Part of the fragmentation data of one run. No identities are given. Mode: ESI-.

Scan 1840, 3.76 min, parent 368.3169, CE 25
92.0767 = 9 / 99.9248 = 51 / 130.0864 = 387 / 324.3271 = 33 / 368.3167 = 1000

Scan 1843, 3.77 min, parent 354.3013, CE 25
88.0391 = 428 / 99.9248 = 160 / 116.0705 = 53 / 301.2118 = 86 / 301.2484 = 36 / 354.3014 = 1000

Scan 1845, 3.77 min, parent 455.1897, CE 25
99.9248 = 1000 / 100.0094 = 93 / 115.9198 = 513 / 116.9276 = 376 / 150.8757 = 114 / 156.1455 = 106 / 172.9538 = 116 / 227.2707 = 360 / 301.2175 = 210 / 423.1230 = 413 / 455.1906 = 806

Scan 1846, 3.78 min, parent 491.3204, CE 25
96.9591 = 68 / 110.9204 = 41 / 210.9505 = 33 / 334.0679 = 35 / 406.2321 = 34 / 491.3195 = 1000

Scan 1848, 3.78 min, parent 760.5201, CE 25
90.8884 = 41 / 292.7895 = 42 / 359.1240 = 38 / 531.8312 = 40 / 593.3818 = 48 / 760.5201 = 1000

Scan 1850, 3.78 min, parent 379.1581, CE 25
99.9247 = 194 / 100.9326 = 15 / 115.9196 = 116 / 116.9275 = 273 / 174.9553 = 56 / 226.9411 = 9 / 229.0172 = 8 / 242.9423 = 11 / 301.2242 = 8 / 317.1572 = 10 / 335.1689 = 24 / 349.1467 = 8 / 361.1479 = 20 / 367.1572 = 25 / 375.1272 = 42 / 379.1580 = 1000

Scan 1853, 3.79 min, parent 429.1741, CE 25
86.0158 = 54 / 93.9295 = 46 / 99.0076 = 72 / 99.9248 = 1000 / 100.9253 = 66 / 100.9326 = 92 / 115.9198 = 976 / 116.9276 = 451 / 164.0714 = 262 / 165.0747 = 100 / 168.0239 = 66 / 226.8317 = 137 / 301.2257 = 148 / 354.0377 = 50 / 411.1635 = 62 / 425.1410 = 125 / 429.1741 = 812

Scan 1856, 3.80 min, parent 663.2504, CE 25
173.1210 = 36 / 174.9553 = 135 / 301.2218 = 110 / 465.3040 = 243 / 484.9546 = 38 / 595.2625 = 1000

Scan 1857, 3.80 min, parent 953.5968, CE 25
96.9584 = 44 / 105.9543 = 37 / 168.0325 = 31 / 301.2180 = 127 / 397.0161 = 30 / 465.3033 = 673 / 838.3200 = 33 / 953.5983 = 1000

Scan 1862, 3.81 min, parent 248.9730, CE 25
112.9846 = 28 / 154.9729 = 9 / 248.9729 = 1000

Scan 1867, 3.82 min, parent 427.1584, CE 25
99.9246 = 1000 / 100.9324 = 134 / 106.0769 = 56 / 115.9196 = 956 / 116.9275 = 472 / 220.9892 = 65 / 255.2326 = 467 / 301.2163 = 162 / 328.1387 = 53 / 358.3576 = 53 / 371.6638 = 52 / 409.1483 = 113 / 423.1273 = 161 / 427.1585 = 741

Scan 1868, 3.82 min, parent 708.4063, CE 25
99.9250 = 621 / 115.9194 = 406 / 116.9275 = 661 / 125.8619 = 421 / 196.2458 = 354 / 301.2319 = 771 / 307.0954 = 377 / 379.1567 = 993 / 403.1600 = 703 / 405.1727 = 1000 / 429.1732 = 491 / 467.0256 = 398 / 563.3715 = 433

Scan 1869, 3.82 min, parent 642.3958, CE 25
99.9245 = 88 / 227.1793 = 105 / 227.2017 = 154 / 279.2343 = 118 / 301.2100 = 115 / 301.2457 = 98 / 317.8304 = 88 / 362.1552 = 808 / 395.1528 = 172 / 642.3954 = 1000

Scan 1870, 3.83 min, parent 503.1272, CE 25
110.9257 = 260 / 174.9547 = 256 / 251.0588 = 1000 / 281.0692 = 983 / 301.2147 = 180 / 304.9151 = 263

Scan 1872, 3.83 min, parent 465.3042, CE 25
96.9589 = 57 / 465.3039 = 1000

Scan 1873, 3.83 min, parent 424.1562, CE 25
99.9246 = 839 / 100.9325 = 86 / 110.9286 = 37 / 115.9196 = 804 / 116.9274 = 212 / 118.8987 = 92 / 144.9225 = 308 / 203.8579 = 32 / 301.2224 = 109 / 379.1583 = 1000

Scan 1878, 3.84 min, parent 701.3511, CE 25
100.9323 = 90 / 110.9271 = 67 / 115.9195 = 1000 / 158.9745 = 904 / 168.0257 = 70 / 301.2299 = 161 / 347.2704 = 66

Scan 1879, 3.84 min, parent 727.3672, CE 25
115.9195 = 1000 / 116.9273 = 48 / 158.9743 = 988 / 227.2479 = 122 / 301.2174 = 68 / 367.7486 = 50 / 392.9828 = 54 / 414.4744 = 63 / 455.4917 = 41 / 458.4195 = 45 / 465.3012 = 91 / 523.2626 = 105

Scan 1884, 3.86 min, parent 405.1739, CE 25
99.9248 = 319 / 100.9251 = 30 / 100.9325 = 22 / 106.0306 = 11 / 115.9197 = 194 / 116.9276 = 260 / 276.0457 = 16 / 285.0421 = 13 / 294.0549 = 13 / 301.2332 = 23 / 361.1836 = 25 / 387.1623 = 38 / 401.1422 = 67 / 402.1499 = 15 / 405.1740 = 1000

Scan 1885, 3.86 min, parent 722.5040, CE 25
143.1278 = 9 / 171.1016 = 14 / 226.9038 = 25 / 229.1843 = 9 / 301.2231 = 16 / 357.4383 = 9 / 722.5045 = 1000

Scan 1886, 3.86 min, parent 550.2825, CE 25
96.9590 = 31 / 227.9957 = 25 / 228.0174 = 28 / 465.3042 = 1000 / 465.3822 = 20 / 466.3072 = 73 / 550.2826 = 748

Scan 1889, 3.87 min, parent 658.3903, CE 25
99.9249 = 99 / 115.9199 = 70 / 116.9277 = 116 / 150.1803 = 38 / 195.1021 = 137 / 228.1591 = 77 / 283.2661 = 40 / 301.2271 = 51 / 379.1585 = 1000 / 393.1407 = 40

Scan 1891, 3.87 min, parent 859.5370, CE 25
115.9198 = 81 / 117.8968 = 49 / 168.0432 = 67 / 205.1594 = 110 / 221.1181 = 118 / 277.1807 = 273 / 301.2103 = 116 / 333.1727 = 94 / 389.2368 = 84 / 421.9208 = 64 / 545.3817 = 51 / 551.3381 = 321 / 607.4014 = 173 / 641.3693 = 336 / 641.6427 = 55 / 859.5374 = 1000

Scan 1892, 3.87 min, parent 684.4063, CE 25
99.9250 = 210 / 102.1262 = 106 / 115.9205 = 141 / 116.9275 = 179 / 283.2643 = 251 / 379.1577 = 1000 / 393.1405 = 121 / 405.1746 = 879 / 480.3116 = 276

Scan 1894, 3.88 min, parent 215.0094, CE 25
214.9609 = 6 / 215.0093 = 1000 / 215.0485 = 5 / 215.0586 = 9 / 215.1278 = 8

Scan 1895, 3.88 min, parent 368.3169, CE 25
99.9249 = 137 / 116.9279 = 27 / 130.0864 = 414 / 164.9272 = 21 / 187.9409 = 24 / 301.2103 = 23 / 324.3289 = 50 / 344.7223 = 18 / 346.2521 = 17 / 368.3170 = 1000

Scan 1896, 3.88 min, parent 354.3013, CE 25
88.0392 = 406 / 92.0827 = 14 / 99.9247 = 82 / 110.9307 = 17 / 301.2308 = 25 / 318.0667 = 15 / 354.3010 = 1000

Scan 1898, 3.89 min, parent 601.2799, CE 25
79.9318 = 39 / 117.9046 = 47 / 184.8866 = 42 / 231.1098 = 54 / 306.1308 = 49 / 445.6957 = 47 / 465.3052 = 1000 / 507.2905 = 216 / 533.2903 = 221

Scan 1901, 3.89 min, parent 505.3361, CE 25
110.1240 = 34 / 110.9458 = 33 / 280.2358 = 67 / 281.0704 = 58 / 282.0717 = 42 / 301.2156 = 58 / 345.7362 = 36 / 455.7133 = 37 / 459.3256 = 79 / 505.3355 = 1000

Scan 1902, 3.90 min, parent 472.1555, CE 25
99.9246 = 613 / 115.9194 = 1000 / 144.9210 = 292 / 178.8598 = 328 / 301.2148 = 564

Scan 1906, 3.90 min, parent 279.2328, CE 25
226.9440 = 10 / 279.2327 = 1000

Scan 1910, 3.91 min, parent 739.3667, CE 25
76.0358 = 46 / 100.9326 = 45 / 112.9837 = 47 / 115.9197 = 1000 / 158.9746 = 709 / 181.9758 = 39 / 275.0050 = 48 / 301.2242 = 58 / 395.8640 = 43 / 467.3057 = 49 / 469.8477 = 52 / 535.3027 = 49

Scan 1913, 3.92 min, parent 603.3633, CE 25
146.0484 = 213 / 213.2454 = 216 / 219.8396 = 255 / 277.1224 = 1000 / 301.2148 = 712 / 467.3052 = 526 / 502.5417 = 247

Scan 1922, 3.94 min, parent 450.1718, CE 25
84.8878 = 89 / 85.8914 = 87 / 99.9247 = 952 / 100.9323 = 143 / 111.0893 = 97 / 115.9194 = 1000 / 116.9276 = 187 / 118.8986 = 103 / 144.8938 = 108 / 144.9230 = 349 / 299.9840 = 106 / 301.2322 = 183 / 405.1745 = 734 / 419.1554 = 129

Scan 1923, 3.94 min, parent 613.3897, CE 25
194.7668 = 146 / 227.7496 = 379 / 277.1222 = 1000 / 304.2537 = 192 / 321.1319 = 153 / 328.2351 = 223 / 328.9817 = 152 / 334.3708 = 166 / 341.7732 = 161 / 465.3026 = 181 / 553.3108 = 407

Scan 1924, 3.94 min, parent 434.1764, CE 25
99.9248 = 1000 / 115.9194 = 454 / 116.9279 = 753 / 229.9970 = 592 / 297.9855 = 393 / 301.2162 = 752 / 390.0885 = 357 / 404.1663 = 512

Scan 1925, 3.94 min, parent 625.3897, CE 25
146.0819 = 131 / 168.0264 = 133 / 277.1223 = 1000 / 312.2191 = 127 / 319.2634 = 192

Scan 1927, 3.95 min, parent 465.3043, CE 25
96.9590 = 57 / 465.3039 = 1000

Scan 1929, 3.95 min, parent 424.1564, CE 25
99.9247 = 805 / 115.8582 = 58 / 115.9197 = 805 / 116.9279 = 205 / 118.8989 = 364 / 138.9748 = 57 / 144.9225 = 339 / 148.9243 = 67 / 227.7815 = 161 / 301.2298 = 102 / 330.1075 = 76 / 379.1570 = 1000 / 388.1745 = 70 / 424.1505 = 320

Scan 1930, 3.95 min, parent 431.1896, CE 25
99.9248 = 496 / 100.9326 = 26 / 110.9225 = 16 / 115.9196 = 234 / 116.9275 = 317 / 199.9780 = 17 / 223.8600 = 14 / 271.0281 = 29 / 280.0407 = 25 / 281.0482 = 49 / 294.0560 = 54 / 294.0908 = 18 / 302.0626 = 14 / 320.0739 = 34 / 387.2025 = 21 / 413.1778 = 45 / 427.1595 = 111 / 431.1894 = 1000

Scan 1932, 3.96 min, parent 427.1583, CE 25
99.9246 = 773 / 100.9321 = 92 / 115.9197 = 1000 / 116.9276 = 323 / 180.1315 = 54 / 203.9669 = 55 / 227.0358 = 74 / 227.0598 = 147 / 255.2327 = 393 / 301.2070 = 95 / 301.2397 = 83 / 409.1489 = 78 / 423.1304 = 92 / 427.1583 = 639

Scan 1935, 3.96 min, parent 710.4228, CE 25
99.9244 = 221 / 110.9298 = 41 / 115.9195 = 193 / 116.9274 = 222 / 133.8712 = 38 / 164.9631 = 37 / 230.1466 = 57 / 305.8208 = 45 / 379.1582 = 388 / 387.1620 = 62 / 405.1734 = 1000 / 419.1524 = 74 / 431.1873 = 267

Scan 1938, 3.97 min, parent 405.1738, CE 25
99.9246 = 456 / 100.9324 = 31 / 115.9196 = 320 / 116.9275 = 296 / 127.9560 = 12 / 142.9433 = 15 / 171.9466 = 10 / 212.9848 = 27 / 225.9921 = 9 / 233.9987 = 16 / 242.9959 = 18 / 252.0092 = 23 / 253.0175 = 12 / 361.1820 = 28 / 387.1627 = 96 / 401.1432 = 54 / 405.1736 = 1000

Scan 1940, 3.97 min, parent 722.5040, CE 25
125.9471 = 5 / 218.8725 = 5 / 301.2077 = 7 / 312.0516 = 5 / 331.0870 = 5 / 605.0944 = 6 / 671.0322 = 7 / 722.5037 = 1000

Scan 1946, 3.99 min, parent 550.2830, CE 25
110.9283 = 69 / 222.8953 = 83 / 227.8665 = 154 / 227.8891 = 108 / 321.7635 = 68 / 465.3037 = 1000 / 550.2811 = 925

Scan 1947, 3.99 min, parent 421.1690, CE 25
80.9639 = 166 / 115.9197 = 471 / 116.9272 = 254 / 183.9650 = 116 / 255.2339 = 125 / 421.1690 = 1000

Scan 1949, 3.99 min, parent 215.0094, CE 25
214.9607 = 5 / 214.9706 = 6 / 215.0092 = 1000 / 215.0483 = 6 / 215.0582 = 9 / 215.1274 = 9

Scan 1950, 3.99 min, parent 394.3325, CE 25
99.9243 = 16 / 130.0863 = 406 / 174.9548 = 8 / 301.2321 = 15 / 350.3419 = 33 / 394.3324 = 1000

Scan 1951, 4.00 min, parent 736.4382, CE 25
99.9246 = 259 / 110.9253 = 45 / 115.9195 = 206 / 116.9276 = 212 / 168.0287 = 40 / 301.2211 = 68 / 401.1445 = 45 / 405.1739 = 1000 / 413.1789 = 44 / 419.1510 = 69 / 427.1587 = 52 / 431.1890 = 914 / 445.1686 = 81 / 686.9628 = 36

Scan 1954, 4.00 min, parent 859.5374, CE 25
221.1178 = 154 / 277.1797 = 251 / 301.2181 = 175 / 333.1719 = 89 / 551.3382 = 247 / 599.6221 = 77 / 607.4002 = 160 / 641.3676 = 205 / 727.6672 = 72 / 770.4597 = 74 / 859.5366 = 1000

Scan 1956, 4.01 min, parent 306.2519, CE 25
98.9094 = 40 / 102.9554 = 56 / 105.0437 = 37 / 153.8733 = 35 / 168.0381 = 37 / 174.9552 = 63 / 301.2125 = 63 / 306.2518 = 1000

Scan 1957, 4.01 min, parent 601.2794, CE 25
168.7881 = 76 / 182.1364 = 69 / 203.8383 = 81 / 301.2047 = 126 / 301.2372 = 111 / 315.3306 = 77 / 465.3039 = 1000 / 533.2859 = 167 / 591.2244 = 76

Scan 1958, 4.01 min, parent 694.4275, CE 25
99.0302 = 85 / 99.9249 = 115 / 110.9376 = 114 / 112.0221 = 83 / 141.0389 = 87 / 168.0439 = 130 / 171.1025 = 133 / 255.2329 = 128 / 301.8727 = 110 / 362.1557 = 354 / 388.1713 = 163 / 395.1533 = 138 / 414.1887 = 265 / 664.8947 = 118 / 694.4265 = 1000

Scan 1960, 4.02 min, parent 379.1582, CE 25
99.9247 = 195 / 100.9326 = 9 / 115.9197 = 99 / 116.9276 = 254 / 144.8878 = 9 / 146.9599 = 11 / 168.0385 = 9 / 174.9554 = 347 / 229.9392 = 14 / 242.9435 = 60 / 301.2106 = 9 / 310.8719 = 9 / 317.1566 = 9 / 335.1671 = 24 / 349.1446 = 11 / 361.1464 = 15 / 367.1577 = 18 / 375.1259 = 37 / 379.1580 = 1000

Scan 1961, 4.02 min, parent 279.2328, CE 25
279.1241 = 6 / 279.1606 = 18 / 279.2326 = 1000

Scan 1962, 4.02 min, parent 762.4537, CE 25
99.9246 = 196 / 115.9198 = 95 / 116.9276 = 120 / 281.0491 = 36 / 294.0568 = 40 / 320.0708 = 23 / 413.1783 = 29 / 427.1587 = 61 / 431.1895 = 1000 / 445.1672 = 80

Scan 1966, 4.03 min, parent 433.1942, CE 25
99.9247 = 746 / 100.9248 = 434 / 101.9228 = 170 / 101.9292 = 32 / 115.9200 = 103 / 116.9195 = 73 / 116.9275 = 109 / 117.9178 = 90 / 117.9274 = 106 / 118.9259 = 89 / 171.0964 = 21 / 252.8370 = 22 / 283.0491 = 37 / 322.0753 = 33 / 390.3941 = 22 / 415.1823 = 52 / 429.1613 = 119 / 433.1928 = 1000

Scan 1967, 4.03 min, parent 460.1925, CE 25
99.9245 = 870 / 116.9280 = 505 / 201.2590 = 369 / 226.8139 = 755 / 226.8379 = 696 / 301.2122 = 667 / 347.8945 = 411 / 398.1904 = 670 / 412.1688 = 664 / 414.1881 = 451 / 430.1792 = 374 / 460.1939 = 1000

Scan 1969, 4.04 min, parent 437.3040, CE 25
164.9270 = 519 / 188.9434 = 251 / 351.8728 = 282 / 437.3053 = 1000

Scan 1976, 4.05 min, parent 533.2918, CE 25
301.1997 = 20 / 301.2353 = 37 / 465.3040 = 1000 / 533.2905 = 67

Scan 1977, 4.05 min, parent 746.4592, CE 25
99.9248 = 146 / 107.0161 = 37 / 115.9198 = 87 / 144.8897 = 36 / 168.0373 = 41 / 227.0732 = 45 / 227.0956 = 60 / 301.2095 = 39 / 301.2429 = 41 / 331.2667 = 80 / 396.1743 = 61 / 411.1615 = 48 / 414.1864 = 750 / 428.1671 = 143 / 429.1758 = 119 / 447.1841 = 313 / 569.6500 = 41 / 591.5919 = 44 / 746.4600 = 1000

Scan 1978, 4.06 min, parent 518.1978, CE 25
99.9246 = 794 / 115.9196 = 965 / 116.9273 = 470 / 227.2067 = 1000 / 301.2218 = 688 / 505.1870 = 420

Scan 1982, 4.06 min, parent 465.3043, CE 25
96.9590 = 55 / 465.3038 = 1000

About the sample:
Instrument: Thermo Q Exactive Plus Orbitrap
Study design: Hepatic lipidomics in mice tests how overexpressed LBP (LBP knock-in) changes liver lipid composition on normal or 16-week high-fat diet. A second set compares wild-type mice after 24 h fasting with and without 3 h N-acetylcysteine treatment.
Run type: pooled QC
Method: negative mode, reversed phase C18
Sample: material: Liver; chromatography: Reversed phase; ACQUITY UPLC CSH C18 (100 x 2.1mm,1.7um)
Dataset: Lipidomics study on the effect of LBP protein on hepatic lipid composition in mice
